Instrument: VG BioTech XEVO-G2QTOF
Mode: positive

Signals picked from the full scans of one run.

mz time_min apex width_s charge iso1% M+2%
316.204 10.95 7.0e2 1 - - -
457.374 10.95 4.8e2 1 - - -
163.112 10.96 8.7e2 6 - - -
299.198 10.96 7.0e2 1 - - -
377.329 10.96 8.4e2 1 - - -
354.409 10.96 4.9e2 1 - - -
619.433 10.96 4.7e2 1 - - -
526.429 10.96 5.0e2 3 - - -
146.979 10.96 4.9e2 1 - - -
482.408 10.96 7.2e2 6 - - -
639.285 10.96 4.8e2 2 - - -
167.106 10.96 7.8e2 1 - - -
465.377 10.96 4.8e2 1 - - -
531.352 10.97 5.6e2 1 - - -
627.673 10.97 5.3e2 1 - - -
503.329 10.97 7.9e2 2 - - -
438.379 10.97 6.4e2 2 - - -
149.024 10.97 1.2e3 6 - - -
655.278 10.97 5.3e2 1 - - -
526.435 10.97 5.4e2 1 - - -
284.267 10.98 1.3e3 5 - - -
415.284 10.98 6.9e2 2 - - -
316.203 10.98 4.7e2 4 - - -
459.307 10.98 1.0e3 6 1 24 -
297.241 10.98 5.4e2 2 - - -
626.660 10.98 8.8e2 2 - - -
598.631 10.98 5.8e2 0 - - -
224.166 10.98 4.7e2 1 - - -
282.250 10.98 4.6e2 1 - - -
616.409 10.99 1.1e3 3 1 55 -
333.300 10.99 5.1e2 3 - - -
279.232 10.99 4.8e2 1 - - -
415.278 10.99 5.8e2 2 - - -
415.291 10.99 5.0e2 2 - - -
315.196 10.99 1.1e3 4 - - -
503.336 10.99 6.0e2 2 - - -
626.650 10.99 4.5e2 1 - - -
621.270 11.00 8.3e2 5 - - -
179.070 11.00 5.8e2 3 - - -
482.405 11.00 5.0e2 1 - - -
525.226 11.00 5.5e2 3 1 32 -
381.240 11.01 1.2e3 3 - - -
731.141 11.01 5.5e2 1 - - -
693.183 11.01 1.0e3 3 - - -
459.312 11.01 5.2e2 1 - - -
621.260 11.01 4.7e2 1 - - -
778.248 11.01 7.4e2 3 - - -
795.241 11.01 5.4e2 2 - - -
752.206 11.01 5.3e2 1 - - -
297.243 11.01 5.1e2 2 - - -
354.408 11.02 4.8e2 2 - - -
710.208 11.02 1.0e3 2 - - -
639.281 11.02 4.9e2 4 - - -
598.627 11.02 5.1e2 3 - - -
763.230 11.02 4.9e2 2 - - -
621.284 11.02 5.1e2 1 - - -
777.241 11.02 1.4e3 2 - - -
635.409 11.03 5.7e2 1 - - -
315.193 11.03 8.4e2 3 - - -
525.230 11.03 5.6e2 1 - - -
459.307 11.03 4.9e2 1 - - -
153.134 11.04 5.8e2 2 - - -
626.661 11.04 5.6e2 1 1 45 -
482.402 11.04 4.7e2 3 - - -
794.264 11.04 7.5e2 1 - - -
279.230 11.04 6.0e2 3 - - -
563.191 11.04 6.3e2 1 - - -
354.407 11.05 4.8e2 1 - - -
255.231 11.05 4.6e2 3 - - -
377.321 11.05 4.9e2 2 - - -
315.254 11.05 5.2e2 2 - - -
609.278 11.06 7.4e2 1 - - -
315.194 11.06 5.0e2 1 - - -
617.412 11.06 6.3e2 2 - - -
626.659 11.06 5.6e2 1 - - -
525.224 11.06 8.5e2 3 1 26 -
381.242 11.07 9.5e2 2 - - -
171.149 11.08 1.0e3 10 - - -
616.406 11.08 7.6e2 1 - - -
163.108 11.08 5.2e2 1 - - -
377.323 11.08 4.7e2 1 - - -
615.404 11.08 8.3e2 3 - - -
169.086 11.08 4.7e2 2 - - -
599.398 11.09 6.9e2 1 - - -
130.159 11.09 5.0e2 3 - - -
257.266 11.09 7.0e2 1 - - -
794.253 11.10 5.1e2 1 - - -
669.245 11.10 5.1e2 1 - - -
1240.523 11.10 1.0e3 3 - - -
669.264 11.10 7.9e2 1 1 43 -
660.236 11.10 8.3e2 1 1 27 -
653.256 11.10 8.3e2 1 1 61 -
207.159 11.10 5.9e2 2 - - -
1279.460 11.10 9.4e2 0 - - -
661.222 11.10 4.5e2 2 - - -
637.257 11.10 6.5e2 1 1 35 -
1279.487 11.11 8.9e2 2 1 102 47
283.283 11.11 5.9e2 1 - - -
660.245 11.11 4.6e2 1 - - -
653.263 11.11 8.9e2 1 - - -
354.411 11.11 5.8e2 2 - - -
671.275 11.11 4.9e2 2 - - -
793.252 11.12 5.7e2 1 - - -
284.293 11.12 4.9e2 2 - - -
669.266 11.12 6.1e2 1 - - -
637.274 11.13 6.9e2 1 1 42 -
599.427 11.13 4.6e2 1 - - -
660.230 11.13 1.2e3 3 1 39 -
371.102 11.13 6.9e2 2 - - -
609.274 11.13 7.7e2 1 1 31 -
1243.575 11.14 5.3e2 1 - - -
281.248 11.14 8.0e2 3 - - -
265.251 11.14 4.7e2 2 - - -
124.088 11.14 5.3e2 2 - - -
240.159 11.15 4.7e2 5 - - -
615.414 11.15 5.1e2 1 - - -
207.160 11.15 6.5e2 7 - - -
525.225 11.15 6.5e2 1 1 35 -
104.105 11.16 4.8e2 1 - - -
599.409 11.16 1.3e3 4 1 54 -
130.160 11.17 7.6e2 3 - - -
637.276 11.17 6.2e2 1 - - -
283.263 11.17 5.0e2 1 - - -
181.122 11.17 9.0e2 3 - - -
245.113 11.17 5.1e2 1 - - -
149.025 11.17 4.9e2 1 - - -
1213.531 11.17 8.9e2 1 - - -
525.226 11.17 6.3e2 3 - - -
641.256 11.18 7.5e2 1 - - -
235.179 11.18 5.6e2 1 - - -
591.273 11.18 9.9e2 1 - - -
1213.561 11.18 4.8e2 1 - - -
631.243 11.18 1.4e3 1 - - -
591.253 11.18 1.2e3 1 - - -
1214.543 11.18 5.0e2 2 - - -
641.259 11.18 1.2e3 2 - - -
625.267 11.18 9.9e2 2 1 43 -
657.265 11.18 5.5e2 3 - - -
639.261 11.18 5.5e2 1 - - -
632.238 11.18 5.0e2 1 - - -
657.250 11.19 7.2e2 1 - - -
608.260 11.19 4.8e2 1 - - -
623.264 11.19 6.8e2 1 - - -
1185.544 11.19 1.3e3 2 1 78 -
609.273 11.19 6.4e2 2 - - -
1185.566 11.19 1.1e3 1 - - -
607.256 11.20 4.8e2 1 - - -
631.246 11.20 1.1e3 1 - - -
631.216 11.20 7.8e2 1 - - -
632.238 11.20 9.2e2 1 - - -
589.242 11.20 5.2e2 2 - - -
638.263 11.21 8.8e2 1 - - -
1186.563 11.21 8.1e2 1 - - -
171.149 11.21 8.3e2 11 - - -
638.278 11.21 7.5e2 1 - - -
641.269 11.21 4.6e2 1 - - -
254.155 11.22 4.6e2 1 - - -
354.412 11.22 5.5e2 2 - - -
153.141 11.23 5.2e2 1 - - -
589.249 11.23 6.2e2 1 - - -
235.179 11.23 4.6e2 3 - - -
661.408 11.23 1.0e3 3 1 39 -
254.151 11.24 5.2e2 0 - - -
111.019 11.24 4.8e2 3 - - -
181.122 11.24 1.1e3 3 - - -
299.199 11.24 7.4e2 2 - - -
207.162 11.24 6.0e2 1 - - -
146.980 11.24 1.1e3 18 - - -
299.207 11.25 6.4e2 0 - - -
270.277 11.25 5.6e2 1 - - -
224.165 11.25 1.3e3 8 - - -
661.415 11.25 7.2e2 2 - - -
525.223 11.25 1.4e3 2 - - -
595.289 11.25 8.0e2 1 - - -
451.281 11.25 5.0e2 0 - - -
240.161 11.25 4.8e2 1 - - -
251.186 11.25 4.8e2 1 - - -
479.277 11.25 7.8e2 2 - - -
592.265 11.26 1.0e3 1 - - -
299.202 11.26 1.0e3 2 2 48 -
207.159 11.27 6.4e2 3 - - -
354.412 11.27 4.9e2 1 - - -
622.277 11.27 5.8e2 4 - - -
621.286 11.28 6.5e2 1 - - -
240.160 11.28 5.0e2 2 - - -
339.342 11.29 1.0e3 1 - - -
153.138 11.29 6.8e2 7 1 18 -
384.346 11.29 1.2e3 3 - - -
245.117 11.30 8.5e2 5 - - -
254.153 11.30 5.6e2 2 - - -
289.142 11.30 5.5e2 2 - - -
661.403 11.30 4.6e2 1 - - -
531.343 11.31 6.8e2 2 1 32 -
615.403 11.31 5.5e2 2 - - -
245.114 11.31 8.6e2 7 - - -
181.121 11.32 9.4e2 2 1 10 -
479.278 11.32 7.3e2 1 - - -
354.408 11.32 5.8e2 2 - - -
224.164 11.32 1.2e3 2 - - -
600.411 11.33 1.1e3 2 - - -
181.122 11.33 9.4e2 1 - - -
661.402 11.33 7.9e2 2 - - -
649.123 11.33 8.2e2 1 - - -
661.412 11.33 7.1e2 2 - - -
130.156 11.34 4.8e2 1 - - -
299.701 11.34 4.5e2 1 2 34 -
124.087 11.34 6.4e2 2 - - -
224.166 11.35 1.1e3 1 - - -
526.240 11.35 5.7e2 1 - - -
299.200 11.35 8.9e2 5 - - -
146.983 11.35 6.9e2 1 - - -
593.278 11.35 8.6e2 1 1 43 -
532.328 11.35 6.0e2 3 - - -
527.219 11.36 6.4e2 1 - - -
335.196 11.36 5.0e2 1 - - -
224.164 11.36 1.2e3 4 - - -
593.267 11.36 7.7e2 1 - - -
207.157 11.36 5.2e2 2 - - -
245.113 11.36 6.9e2 2 - - -
104.107 11.36 9.3e2 11 - - -
142.122 11.36 5.8e2 1 - - -
527.227 11.37 6.6e2 1 - - -
339.345 11.37 4.6e2 1 - - -
236.139 11.37 5.0e2 2 - - -
422.306 11.37 8.7e2 1 - - -
245.116 11.37 8.4e2 1 - - -
236.141 11.38 4.7e2 1 - - -
245.114 11.39 8.0e2 2 - - -
354.408 11.39 5.4e2 4 - - -
599.403 11.39 7.4e2 1 - - -
224.163 11.39 6.6e2 1 - - -
146.982 11.39 6.3e2 1 - - -
638.269 11.39 5.3e2 1 - - -
656.267 11.40 6.8e2 1 - - -
1216.568 11.40 9.7e2 1 - - -
640.288 11.40 1.3e3 3 - - -
671.260 11.41 4.7e2 1 - - -
638.261 11.41 6.7e2 1 - - -
1254.516 11.41 6.5e2 1 1 28 -
673.286 11.41 6.2e2 1 1 49 -
641.290 11.41 5.1e2 1 1 34 -
694.283 11.41 8.1e2 1 - - -
637.263 11.41 6.1e2 1 - - -
693.243 11.41 5.7e2 1 - - -
274.139 11.42 1.1e3 3 - - -
624.285 11.42 5.6e2 3 - - -
338.334 11.42 5.5e2 1 - - -
671.272 11.42 7.6e2 3 - - -
274.641 11.42 7.0e2 3 - - -
1212.550 11.42 6.5e2 1 - - -
648.246 11.45 6.0e2 2 - - -
1213.551 11.45 1.0e3 0 - - -
153.139 11.46 6.6e2 6 - - -
647.235 11.46 6.7e2 2 - - -
1252.542 11.46 6.1e2 1 - - -
289.135 11.47 5.2e2 1 - - -
224.164 11.47 7.4e2 6 - - -
310.304 11.47 5.6e2 1 - - -
354.407 11.47 4.9e2 2 - - -
647.263 11.47 7.8e2 2 - - -
526.225 11.47 5.6e2 1 - - -
289.143 11.48 7.7e2 5 - - -
354.416 11.48 5.2e2 1 - - -
430.238 11.49 7.4e2 1 - - -
526.229 11.49 5.8e2 2 - - -
310.311 11.49 1.2e3 3 1 24 -
284.295 11.49 8.4e2 2 - - -
365.167 11.49 4.8e2 0 - - -
153.139 11.50 8.8e2 3 - - -
130.157 11.50 4.9e2 1 - - -
898.584 11.50 4.8e2 1 - - -
171.149 11.50 6.2e2 2 - - -
606.288 11.50 5.8e2 1 - - -
941.643 11.50 4.8e2 1 - - -
289.140 11.51 6.5e2 1 - - -
436.344 11.51 6.1e2 1 - - -
124.087 11.51 5.2e2 2 - - -
336.327 11.51 7.0e2 2 - - -
335.198 11.51 5.0e2 4 - - -
354.408 11.51 6.6e2 2 1 26 -
490.287 11.51 5.4e2 3 2 41 -
245.124 11.51 5.1e2 1 - - -
898.567 11.51 4.6e2 1 1 33 -
142.122 11.51 5.0e2 3 - - -
942.614 11.52 6.2e2 5 - - -
854.567 11.52 9.6e2 1 - - -
279.161 11.52 7.0e2 2 - - -
431.248 11.52 6.0e2 1 - - -
898.605 11.52 1.3e3 1 - - -
289.142 11.52 8.4e2 1 1 13 -
245.113 11.53 1.0e3 1 - - -
245.116 11.53 1.2e3 4 - - -
392.291 11.53 1.2e3 1 - - -
167.032 11.53 5.7e2 2 - - -
146.976 11.53 5.1e2 1 - - -
855.573 11.53 5.1e2 1 - - -
365.163 11.53 4.6e2 1 - - -
810.548 11.53 8.4e2 1 - - -
224.165 11.54 6.3e2 3 - - -
289.138 11.54 5.4e2 1 - - -
338.339 11.54 5.2e2 1 - - -
941.641 11.54 7.7e2 2 1 38 -
855.562 11.54 6.1e2 1 1 30 -
700.555 11.54 6.3e2 1 - - -
898.570 11.55 7.0e2 1 - - -
941.619 11.55 1.3e3 1 - - -
722.497 11.55 9.6e2 1 - - -
854.546 11.55 5.7e2 1 - - -
722.478 11.55 5.9e2 1 - - -
608.297 11.55 1.2e3 1 - - -
767.519 11.55 6.0e2 1 - - -
281.291 11.55 7.8e2 1 - - -
289.142 11.55 5.4e2 3 - - -
898.592 11.56 1.3e3 3 - - -
645.246 11.56 7.4e2 2 - - -
409.273 11.56 4.8e2 1 - - -
678.450 11.56 7.9e2 1 - - -
855.547 11.56 5.1e2 1 - - -
941.614 11.56 1.1e3 4 - - -
679.459 11.56 5.6e2 3 - - -
391.291 11.56 1.0e3 1 - - -
744.592 11.56 4.8e2 2 - - -
855.558 11.56 4.7e2 1 - - -
811.541 11.56 4.6e2 2 - - -
656.518 11.57 8.5e2 0 - - -
281.296 11.57 5.2e2 3 - - -
787.465 11.57 6.1e2 1 - - -
490.293 11.57 5.4e2 1 - - -
855.573 11.58 6.6e2 1 - - -
354.407 11.58 6.0e2 1 - - -
634.417 11.58 4.7e2 1 - - -
130.159 11.58 6.5e2 4 - - -
810.539 11.58 1.4e3 4 - - -
700.557 11.58 9.4e2 1 1 35 -
354.415 11.58 4.9e2 1 - - -
586.462 11.59 4.6e2 1 - - -
634.438 11.59 1.1e3 2 - - -
612.490 11.59 5.7e2 2 1 39 -
832.633 11.59 4.8e2 4 - - -
720.386 11.59 4.6e2 1 1 65 -
546.384 11.59 5.0e2 1 - - -
876.657 11.59 4.6e2 1 - - -
591.410 11.59 5.9e2 1 - - -
608.292 11.59 7.8e2 2 - - -
942.632 11.59 6.0e2 1 - - -
645.253 11.59 5.1e2 1 1 45 -
722.489 11.60 1.3e3 4 - - -
656.532 11.60 1.1e3 2 - - -
760.413 11.60 8.5e2 2 - - -
502.354 11.60 6.5e2 1 - - -
723.474 11.60 5.1e2 1 - - -
335.202 11.60 4.7e2 1 - - -
338.340 11.60 4.6e2 1 - - -
869.415 11.60 4.6e2 1 1 42 -
767.510 11.60 6.5e2 1 - - -
552.479 11.60 5.8e2 1 - - -
793.560 11.60 4.7e2 1 1 31 -
720.399 11.60 4.6e2 2 - - -
568.474 11.60 7.2e2 2 1 35 17
788.599 11.60 6.5e2 3 - - -
781.371 11.60 6.1e2 2 1 45 -
545.366 11.60 1.0e3 1 - - -
590.411 11.60 8.1e2 2 - - -
608.301 11.60 8.1e2 1 - - -
612.513 11.60 7.8e2 1 - - -
680.331 11.60 5.5e2 1 - - -
722.473 11.61 5.3e2 1 - - -
171.145 11.61 4.9e2 2 - - -
596.508 11.61 4.9e2 3 - - -
854.542 11.61 5.8e2 1 - - -
634.436 11.61 1.0e3 1 - - -
898.593 11.61 9.5e2 4 - - -
767.517 11.61 6.8e2 1 - - -
153.139 11.61 6.0e2 6 - - -
720.372 11.61 5.9e2 1 - - -
741.340 11.61 9.2e2 3 - - -
586.450 11.61 7.6e2 1 - - -
546.378 11.61 7.0e2 1 - - -
612.503 11.62 8.9e2 4 1 44 -
792.563 11.62 7.4e2 2 - - -
524.448 11.62 7.3e2 3 1 24 -
142.123 11.62 4.9e2 2 - - -
760.394 11.62 4.7e2 1 - - -
700.557 11.62 6.7e2 2 - - -
744.585 11.62 5.8e2 1 - - -
656.547 11.62 5.3e2 1 - - -
525.232 11.62 1.1e3 1 - - -
678.475 11.62 6.9e2 1 - - -
760.428 11.62 6.5e2 1 - - -
788.463 11.63 7.5e2 2 1 23 -
608.292 11.63 6.9e2 3 - - -
941.601 11.63 5.7e2 2 - - -
723.499 11.63 5.2e2 1 - - -
722.508 11.63 4.8e2 1 - - -
568.481 11.63 7.4e2 1 1 41 -
678.447 11.63 6.3e2 2 - - -
413.309 11.63 6.2e2 1 - - -
680.351 11.63 5.0e2 2 - - -
766.517 11.63 1.2e3 4 1 32 -
656.538 11.63 6.4e2 2 - - -
